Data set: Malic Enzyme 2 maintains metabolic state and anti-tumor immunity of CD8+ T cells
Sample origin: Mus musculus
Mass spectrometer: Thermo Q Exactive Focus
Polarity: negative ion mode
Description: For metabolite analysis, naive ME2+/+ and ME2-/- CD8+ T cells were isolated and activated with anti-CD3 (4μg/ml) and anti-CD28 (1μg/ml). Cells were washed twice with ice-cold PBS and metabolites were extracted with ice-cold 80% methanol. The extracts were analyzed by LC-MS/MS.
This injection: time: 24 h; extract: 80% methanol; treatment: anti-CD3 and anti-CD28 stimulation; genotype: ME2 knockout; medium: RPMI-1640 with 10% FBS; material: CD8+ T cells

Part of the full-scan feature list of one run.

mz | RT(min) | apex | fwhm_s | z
124.008 | 11.65 | 3.6e7 | 6 | 1
271.004 | 11.65 | 3.2e6 | 19 | 1
124.008 | 11.68 | 3.4e7 | 9 | 1
116.072 | 11.74 | 3.1e6 | 14 | 1
141.017 | 11.76 | 1.6e7 | 7 | -
89.025 | 11.82 | 5.9e6 | 11 | -
89.025 | 11.92 | 6.5e6 | 5 | -
141.017 | 11.94 | 1.6e7 | 10 | -
89.025 | 11.95 | 6.7e6 | 5 | -
181.072 | 11.95 | 6.4e6 | 26 | 1
179.056 | 11.98 | 9.6e6 | 16 | -
215.033 | 12.01 | 1.7e7 | 4 | 1
71.014 | 12.03 | 2.4e6 | 11 | -
89.025 | 12.04 | 7.3e6 | 5 | -
89.025 | 12.06 | 7.3e6 | 7 | -
179.056 | 12.07 | 1.2e7 | 5 | -
113.025 | 12.15 | 3.1e6 | 32 | 1
71.014 | 12.20 | 3.4e6 | 13 | -
141.017 | 12.21 | 1.4e7 | 10 | -
89.025 | 12.21 | 8.4e6 | 16 | -
114.056 | 12.27 | 6.9e6 | 8 | 1
71.014 | 12.27 | 3.6e6 | 5 | -
115.004 | 12.27 | 2.9e6 | 5 | -
117.019 | 12.29 | 2.7e6 | 10 | -
141.017 | 12.36 | 1.3e7 | 28 | -
216.099 | 12.36 | 2.3e6 | 5 | 1
117.020 | 12.39 | 4.0e6 | 6 | -
89.025 | 12.44 | 4.1e6 | 6 | -
117.019 | 12.48 | 4.8e6 | 7 | 1
94.981 | 12.54 | 3.3e6 | 17 | -
94.981 | 12.59 | 3.3e6 | 4 | -
94.981 | 12.66 | 3.2e6 | 7 | -
94.981 | 12.78 | 3.3e6 | 13 | -
89.025 | 12.92 | 3.2e6 | 24 | -
94.981 | 12.97 | 3.3e6 | 61 | -
115.004 | 13.04 | 3.2e6 | 4 | -
217.004 | 13.06 | 9.5e6 | 10 | -
71.014 | 13.06 | 3.9e6 | 13 | 1
71.014 | 13.11 | 4.5e6 | 6 | 1
115.004 | 13.13 | 9.7e6 | 8 | 1
117.020 | 13.25 | 1.1e7 | 4 | -
130.051 | 13.27 | 2.7e6 | 7 | -
117.020 | 13.29 | 1.4e7 | 8 | 1
73.030 | 13.29 | 2.9e6 | 10 | 1
117.020 | 13.31 | 1.3e7 | 9 | 1
133.015 | 13.33 | 1.2e7 | 6 | -
146.046 | 13.37 | 1.3e7 | 19 | 1
89.025 | 13.41 | 4.0e6 | 26 | -
115.004 | 13.41 | 2.8e6 | 8 | -
306.077 | 13.43 | 3.1e7 | 15 | 1
133.015 | 13.43 | 2.2e7 | 7 | 1
328.059 | 13.43 | 4.9e6 | 16 | 1
132.031 | 13.45 | 1.0e7 | 18 | 1
133.014 | 13.48 | 2.1e7 | 13 | 1
130.051 | 13.48 | 6.4e6 | 14 | 1
88.041 | 13.48 | 4.8e6 | 10 | 1
115.004 | 13.48 | 2.7e6 | 12 | -
174.993 | 13.50 | 2.3e6 | 29 | -
217.004 | 13.56 | 1.5e7 | 30 | -
118.051 | 13.58 | 2.5e6 | 12 | 1
117.020 | 13.63 | 6.0e6 | 7 | 1
141.017 | 13.67 | 1.0e7 | 7 | -
74.025 | 13.67 | 3.8e6 | 13 | -
145.062 | 13.67 | 2.5e6 | 9 | -
74.025 | 13.71 | 2.6e6 | 8 | -
89.025 | 13.74 | 4.7e6 | 8 | -
174.993 | 13.74 | 3.2e6 | 17 | 1
74.025 | 13.80 | 1.2e7 | 9 | 1
74.025 | 13.82 | 1.0e7 | 5 | 1
304.061 | 13.82 | 3.1e6 | 13 | 1
115.004 | 13.87 | 5.7e6 | 4 | -
146.046 | 13.89 | 2.9e7 | 4 | -
89.025 | 13.89 | 7.6e6 | 12 | -
168.028 | 13.89 | 4.0e6 | 9 | -
145.062 | 13.91 | 2.2e7 | 9 | 1
146.046 | 13.93 | 8.1e7 | 5 | 1
115.004 | 13.93 | 4.4e7 | 9 | 1
128.035 | 13.93 | 7.9e6 | 8 | 1
71.014 | 13.93 | 7.5e6 | 9 | 1
102.056 | 13.93 | 5.8e6 | 6 | 1
315.081 | 13.93 | 4.0e6 | 6 | -
244.014 | 13.93 | 2.8e6 | 8 | -
302.050 | 13.93 | 2.3e6 | 6 | 1
133.014 | 13.95 | 3.5e8 | 9 | 1
306.077 | 13.95 | 1.3e8 | 7 | 1
134.018 | 13.95 | 1.5e7 | 7 | 1
328.059 | 13.95 | 9.6e6 | 6 | 1
131.046 | 13.95 | 5.0e6 | 8 | 1
272.089 | 13.95 | 4.2e6 | 7 | 1
132.030 | 14.00 | 3.1e7 | 4 | 1
344.033 | 14.00 | 7.4e6 | 8 | 1
88.041 | 14.00 | 2.8e6 | 4 | -
104.035 | 14.02 | 3.2e6 | 13 | -
88.041 | 14.04 | 7.4e6 | 7 | 1
303.024 | 14.04 | 3.6e6 | 7 | -
133.034 | 14.04 | 3.4e6 | 8 | -
229.999 | 14.04 | 2.4e6 | 9 | 1
169.986 | 14.06 | 2.7e6 | 11 | 1
251.990 | 14.06 | 2.4e6 | 10 | 1
242.080 | 14.11 | 9.3e6 | 6 | 1
316.117 | 14.11 | 7.5e6 | 6 | 1
267.964 | 14.11 | 6.5e6 | 12 | 1
156.991 | 14.13 | 4.0e7 | 7 | 1
217.004 | 14.13 | 2.1e7 | 54 | 1
201.026 | 14.13 | 2.9e6 | 81 | -
142.975 | 14.15 | 4.0e6 | 9 | -
214.049 | 14.18 | 1.2e7 | 6 | 1
321.088 | 14.18 | 8.3e6 | 7 | 1
359.044 | 14.18 | 4.2e6 | 6 | 1
606.076 | 14.20 | 6.3e6 | 6 | 1
644.032 | 14.20 | 3.1e6 | 6 | 1
302.534 | 14.20 | 2.8e6 | 6 | 2
96.960 | 14.23 | 4.5e6 | 4 | -
156.991 | 14.25 | 7.7e7 | 11 | 1
96.960 | 14.27 | 2.3e7 | 4 | -
330.871 | 14.27 | 4.4e6 | 5 | -
232.893 | 14.27 | 2.7e6 | 5 | -
142.975 | 14.29 | 7.0e6 | 11 | 1
352.946 | 14.31 | 6.2e6 | 10 | 1
408.912 | 14.31 | 3.5e6 | 12 | 1
450.923 | 14.31 | 3.1e6 | 10 | 1
490.858 | 14.31 | 2.4e6 | 12 | 1
254.968 | 14.34 | 5.3e6 | 12 | 1
294.904 | 14.34 | 4.6e6 | 15 | 1
392.881 | 14.34 | 4.5e6 | 12 | 1
310.935 | 14.34 | 3.6e6 | 12 | 1
119.017 | 14.34 | 2.3e6 | 18 | 1
142.976 | 14.36 | 7.4e6 | 9 | 1
565.049 | 14.36 | 5.3e6 | 6 | 1
603.005 | 14.36 | 2.5e6 | 6 | 1
141.017 | 14.38 | 1.2e7 | 38 | -
354.062 | 14.38 | 3.2e6 | 8 | 1
540.055 | 14.40 | 6.2e6 | 6 | 1
89.025 | 14.40 | 5.1e6 | 20 | -
662.103 | 14.40 | 5.0e6 | 6 | 1
174.993 | 14.42 | 3.4e6 | 41 | 1
239.078 | 14.42 | 3.0e6 | 9 | 1
376.023 | 14.42 | 2.5e6 | 6 | -
179.057 | 14.44 | 9.7e6 | 9 | 1
338.067 | 14.44 | 6.9e6 | 6 | 1
78.959 | 14.46 | 4.2e6 | 5 | -
337.083 | 14.46 | 3.8e6 | 7 | -
133.015 | 14.48 | 1.0e7 | 9 | 1
445.054 | 14.48 | 8.0e6 | 5 | 1
232.903 | 14.51 | 5.3e6 | 7 | -
127.001 | 14.51 | 4.6e6 | 5 | -
88.988 | 14.51 | 2.4e6 | 8 | -
78.959 | 14.53 | 1.2e8 | 10 | -
352.862 | 14.53 | 4.4e6 | 6 | -
191.020 | 14.53 | 3.3e6 | 5 | -
374.844 | 14.53 | 2.8e6 | 8 | -
276.867 | 14.53 | 2.5e6 | 9 | -
194.947 | 14.55 | 3.5e7 | 6 | -
176.936 | 14.55 | 3.4e7 | 6 | -
314.906 | 14.55 | 2.3e7 | 6 | -
554.824 | 14.55 | 4.8e6 | 6 | -
412.883 | 14.55 | 4.7e6 | 6 | -
174.947 | 14.55 | 3.1e6 | 9 | -
532.842 | 14.55 | 2.7e6 | 6 | -
472.821 | 14.55 | 2.6e6 | 8 | -
296.895 | 14.55 | 2.5e6 | 6 | -
96.970 | 14.57 | 3.6e8 | 10 | 1
141.017 | 14.57 | 1.5e8 | 6 | -
216.929 | 14.57 | 6.9e7 | 7 | -
198.918 | 14.57 | 4.8e7 | 7 | -
336.888 | 14.57 | 3.8e7 | 7 | -
298.932 | 14.57 | 2.3e7 | 10 | 1
456.847 | 14.57 | 2.2e7 | 6 | -
318.877 | 14.57 | 1.2e7 | 7 | -
434.865 | 14.57 | 1.2e7 | 6 | -
576.806 | 14.57 | 1.1e7 | 5 | -
598.788 | 14.57 | 8.1e6 | 6 | -
426.023 | 14.57 | 6.3e6 | 6 | -
220.900 | 14.57 | 4.4e6 | 10 | -
696.765 | 14.57 | 3.0e6 | 5 | -
284.916 | 14.57 | 2.6e6 | 10 | -
322.848 | 14.57 | 2.4e6 | 6 | -
718.747 | 14.57 | 2.3e6 | 5 | -
238.911 | 14.59 | 2.8e7 | 8 | -
358.870 | 14.59 | 2.0e7 | 7 | -
478.829 | 14.59 | 1.8e7 | 6 | -
500.811 | 14.59 | 1.2e7 | 6 | -
380.852 | 14.59 | 1.2e7 | 6 | -
340.859 | 14.59 | 8.4e6 | 7 | -
302.903 | 14.59 | 7.5e6 | 10 | -
620.770 | 14.59 | 7.3e6 | 5 | -
280.921 | 14.59 | 7.2e6 | 8 | -
440.873 | 14.59 | 6.6e6 | 7 | -
164.957 | 14.59 | 6.2e6 | 12 | -
642.752 | 14.59 | 4.2e6 | 6 | -
362.841 | 14.59 | 3.3e6 | 6 | -
418.891 | 14.59 | 2.7e6 | 7 | -
440.832 | 14.59 | 2.4e6 | 5 | -
762.711 | 14.59 | 2.3e6 | 5 | -
178.973 | 14.61 | 8.0e7 | 13 | 1
260.893 | 14.61 | 2.6e7 | 10 | -
320.914 | 14.61 | 1.2e7 | 10 | -
484.837 | 14.61 | 1.1e7 | 6 | -
462.855 | 14.61 | 8.7e6 | 8 | -
522.793 | 14.61 | 7.4e6 | 6 | -
544.775 | 14.61 | 4.4e6 | 7 | -
380.935 | 14.61 | 4.3e6 | 10 | -
402.834 | 14.61 | 3.0e6 | 7 | -
664.734 | 14.61 | 2.4e6 | 7 | -
626.778 | 14.61 | 2.3e6 | 6 | -
260.976 | 14.63 | 2.7e7 | 15 | 1
342.896 | 14.63 | 2.6e7 | 9 | 1
424.899 | 14.63 | 2.0e7 | 8 | 1
200.955 | 14.63 | 1.7e7 | 15 | 1
566.840 | 14.63 | 6.2e6 | 7 | -
611.146 | 14.63 | 4.9e6 | 7 | 1
402.917 | 14.63 | 4.3e6 | 9 | -
633.128 | 14.63 | 4.1e6 | 7 | 1
328.880 | 14.63 | 3.0e6 | 8 | -
246.961 | 14.63 | 2.9e6 | 9 | -
282.958 | 14.65 | 8.6e7 | 15 | 1
506.902 | 14.65 | 1.5e7 | 8 | 1
268.942 | 14.65 | 9.4e6 | 12 | -
588.906 | 14.65 | 8.7e6 | 9 | 1
350.946 | 14.65 | 7.0e6 | 13 | -
648.844 | 14.65 | 3.8e6 | 6 | -
305.069 | 14.65 | 3.2e6 | 6 | -
677.092 | 14.65 | 3.1e6 | 6 | -
655.110 | 14.65 | 3.0e6 | 6 | 1
610.888 | 14.65 | 3.0e6 | 8 | -
528.885 | 14.65 | 2.4e6 | 8 | -
492.887 | 14.65 | 2.3e6 | 8 | -
364.962 | 14.67 | 4.9e7 | 19 | 1
446.965 | 14.67 | 2.8e7 | 22 | 1
468.947 | 14.67 | 9.6e6 | 20 | 1
670.909 | 14.67 | 4.9e6 | 11 | -
432.949 | 14.67 | 3.7e6 | 19 | -
692.891 | 14.67 | 2.9e6 | 9 | -
550.950 | 14.69 | 1.2e7 | 20 | 1
386.943 | 14.69 | 6.6e6 | 15 | -
141.040 | 14.69 | 2.3e6 | 12 | -
140.012 | 14.71 | 1.9e7 | 5 | -
99.006 | 14.71 | 6.1e6 | 11 | -
259.971 | 14.71 | 3.0e6 | 7 | -
467.942 | 14.73 | 4.1e6 | 8 | -
385.938 | 14.73 | 3.7e6 | 7 | -
549.945 | 14.73 | 2.8e6 | 7 | -
303.935 | 14.73 | 2.6e6 | 7 | -
96.970 | 14.75 | 7.5e7 | 6 | -
326.000 | 14.75 | 2.0e7 | 7 | 1
222.015 | 14.75 | 1.6e7 | 8 | -
408.004 | 14.75 | 1.3e7 | 7 | 1
632.953 | 14.75 | 1.2e7 | 24 | -
490.007 | 14.75 | 7.8e6 | 7 | 1
304.018 | 14.75 | 6.4e6 | 7 | -
572.010 | 14.75 | 5.1e6 | 7 | 1
243.997 | 14.75 | 4.1e6 | 7 | -
654.013 | 14.75 | 3.4e6 | 8 | -
311.985 | 14.75 | 2.3e6 | 7 | -
736.016 | 14.75 | 2.3e6 | 8 | -
127.001 | 14.77 | 3.7e7 | 12 | -
78.959 | 14.77 | 3.2e7 | 9 | -
142.020 | 14.77 | 3.1e7 | 11 | -
528.968 | 14.77 | 1.7e7 | 24 | 1
610.971 | 14.79 | 8.3e6 | 27 | -
692.974 | 14.79 | 3.3e6 | 24 | -
331.000 | 14.79 | 2.4e6 | 48 | -
141.013 | 14.84 | 6.2e6 | 10 | -
603.974 | 14.84 | 2.8e6 | 22 | -
796.960 | 14.86 | 6.2e6 | 23 | 1
527.971 | 14.86 | 5.3e6 | 7 | -
644.975 | 14.86 | 4.4e6 | 18 | 2
685.977 | 14.86 | 4.2e6 | 22 | -
549.954 | 14.86 | 4.2e6 | 8 | -
878.962 | 14.86 | 4.0e6 | 28 | 1
631.957 | 14.86 | 3.1e6 | 8 | -
263.476 | 14.86 | 3.0e6 | 8 | -
808.981 | 14.86 | 2.5e6 | 34 | -
141.017 | 14.88 | 8.7e8 | 9 | -
127.001 | 14.88 | 3.6e7 | 7 | -
291.008 | 14.88 | 1.4e7 | 43 | -
714.956 | 14.88 | 1.0e7 | 24 | 1
426.023 | 14.88 | 3.0e6 | 8 | -
299.007 | 14.88 | 2.9e6 | 22 | -
726.978 | 14.90 | 3.1e6 | 29 | 2
767.980 | 14.92 | 2.7e6 | 24 | -
141.013 | 14.94 | 3.0e6 | 25 | -
127.001 | 14.96 | 3.7e7 | 10 | -
373.011 | 14.96 | 1.6e7 | 43 | -
209.005 | 14.96 | 6.5e6 | 43 | 1
537.018 | 14.98 | 1.1e7 | 39 | 1
140.994 | 14.98 | 3.0e6 | 8 | -
960.966 | 15.00 | 2.4e6 | 24 | -
428.069 | 15.00 | 2.3e6 | 13 | -
141.017 | 15.01 | 8.7e8 | 10 | 1
560.979 | 15.05 | 2.8e6 | 40 | -
591.026 | 15.07 | 6.0e6 | 38 | -
140.994 | 15.07 | 2.9e6 | 16 | -
345.016 | 15.09 | 2.9e7 | 44 | 1
780.002 | 15.09 | 6.6e6 | 31 | 2
844.965 | 15.09 | 4.0e6 | 34 | -
724.985 | 15.09 | 2.7e6 | 36 | -
142.020 | 15.11 | 3.3e7 | 6 | -
127.001 | 15.11 | 3.2e7 | 8 | -
455.014 | 15.11 | 1.2e7 | 40 | -
642.982 | 15.11 | 3.5e6 | 39 | -
806.988 | 15.13 | 2.4e6 | 37 | -
727.020 | 15.15 | 3.2e6 | 30 | -
389.031 | 15.17 | 5.7e6 | 38 | -
668.978 | 15.17 | 3.6e6 | 34 | -
656.998 | 15.19 | 2.9e7 | 37 | -
739.001 | 15.19 | 2.8e7 | 33 | 1
509.023 | 15.19 | 1.7e7 | 40 | -
575.998 | 15.19 | 3.7e6 | 39 | -
762.962 | 15.21 | 3.3e6 | 38 | -
914.988 | 15.21 | 2.4e6 | 12 | -
698.501 | 15.21 | 2.4e6 | 32 | -
873.986 | 15.21 | 2.3e6 | 24 | -
141.021 | 15.22 | 7.0e6 | 10 | -
932.028 | 15.22 | 3.8e6 | 27 | 2
750.982 | 15.22 | 3.3e6 | 27 | 2
223.023 | 15.22 | 2.4e6 | 32 | -
619.021 | 15.24 | 8.0e6 | 38 | -
821.505 | 15.24 | 3.0e6 | 26 | -
510.026 | 15.24 | 2.5e6 | 39 | -
141.017 | 15.26 | 8.8e8 | 13 | 1
387.027 | 15.26 | 2.7e8 | 38 | 1
305.024 | 15.26 | 2.4e8 | 39 | 1
469.030 | 15.26 | 1.8e8 | 36 | 1
223.020 | 15.26 | 1.2e8 | 40 | 1
791.983 | 15.26 | 3.3e6 | 29 | -
862.507 | 15.26 | 2.9e6 | 25 | -
838.000 | 15.26 | 2.6e6 | 37 | -
686.019 | 15.26 | 2.4e6 | 10 | -
551.034 | 15.28 | 1.5e8 | 33 | 1
633.037 | 15.28 | 9.9e7 | 32 | 1
797.043 | 15.28 | 3.8e7 | 31 | 1
127.001 | 15.28 | 3.0e7 | 11 | -
879.046 | 15.28 | 2.3e7 | 30 | 1
821.004 | 15.28 | 2.2e7 | 32 | 1
903.007 | 15.28 | 1.8e7 | 32 | 1
961.049 | 15.28 | 9.5e6 | 26 | 1
701.024 | 15.28 | 7.0e6 | 34 | 1
891.027 | 15.28 | 6.3e6 | 19 | -
768.022 | 15.28 | 5.5e6 | 22 | 1
850.025 | 15.28 | 5.0e6 | 26 | 2
985.010 | 15.28 | 4.8e6 | 31 | -
70.338 | 15.28 | 4.4e6 | 32 | -
739.502 | 15.28 | 3.4e6 | 29 | -
428.023 | 15.28 | 2.7e6 | 40 | -
768.523 | 15.28 | 2.4e6 | 23 | -
715.040 | 15.30 | 7.5e7 | 32 | 1
574.995 | 15.30 | 2.6e7 | 39 | -
809.023 | 15.30 | 5.7e6 | 24 | 1
658.001 | 15.30 | 5.2e6 | 35 | 1
783.027 | 15.30 | 4.4e6 | 33 | 1
709.980 | 15.30 | 3.3e6 | 34 | -
920.047 | 15.30 | 3.3e6 | 15 | 2
79.449 | 15.30 | 3.1e6 | 31 | -
865.030 | 15.30 | 3.0e6 | 33 | -
141.023 | 15.30 | 2.7e6 | 10 | -
755.996 | 15.30 | 2.6e6 | 32 | -
809.525 | 15.30 | 2.6e6 | 24 | 2
627.977 | 15.30 | 2.4e6 | 15 | 2
891.528 | 15.30 | 2.3e6 | 27 | -
697.999 | 15.32 | 7.2e6 | 33 | 1
141.021 | 15.32 | 6.3e6 | 7 | -
862.005 | 15.32 | 4.4e6 | 27 | -
832.985 | 15.32 | 3.7e6 | 19 | -
141.040 | 15.32 | 3.0e6 | 24 | -
944.008 | 15.32 | 2.7e6 | 25 | 2
838.044 | 15.32 | 2.6e6 | 26 | -
141.022 | 15.32 | 2.5e6 | 7 | -
657.500 | 15.32 | 2.5e6 | 7 | -
961.551 | 15.32 | 2.3e6 | 5 | 2
427.019 | 15.34 | 2.2e7 | 40 | -
926.968 | 15.34 | 4.0e6 | 37 | -
615.996 | 15.34 | 3.9e6 | 31 | -
410.988 | 15.36 | 2.0e7 | 42 | 1
492.991 | 15.36 | 1.9e7 | 40 | 1
263.013 | 15.36 | 1.3e7 | 45 | -
614.987 | 15.36 | 5.3e6 | 40 | -
696.990 | 15.36 | 4.9e6 | 40 | -
778.993 | 15.36 | 3.2e6 | 38 | -
328.985 | 15.38 | 1.2e7 | 37 | 1
119.017 | 15.38 | 5.9e6 | 48 | -
181.010 | 15.38 | 5.6e6 | 50 | -
532.984 | 15.38 | 3.8e6 | 41 | -
450.981 | 15.38 | 3.4e6 | 7 | -
246.982 | 15.40 | 1.1e7 | 7 | 1
99.007 | 15.40 | 8.0e6 | 6 | -
368.978 | 15.40 | 3.3e6 | 6 | -
176.984 | 15.42 | 3.1e6 | 5 | -
204.971 | 15.42 | 2.8e6 | 13 | -
286.974 | 15.42 | 2.5e6 | 8 | -
141.017 | 15.44 | 9.5e7 | 6 | -
141.017 | 15.51 | 6.5e7 | 6 | -
96.970 | 15.51 | 1.2e7 | 6 | -
94.981 | 15.51 | 5.8e6 | 9 | -
217.004 | 15.55 | 1.2e7 | 15 | -
94.981 | 15.66 | 6.3e6 | 11 | -
96.970 | 15.69 | 9.0e6 | 6 | -
217.004 | 15.77 | 1.4e7 | 11 | -
141.017 | 15.80 | 3.0e7 | 11 | -
94.981 | 15.80 | 5.9e6 | 10 | -
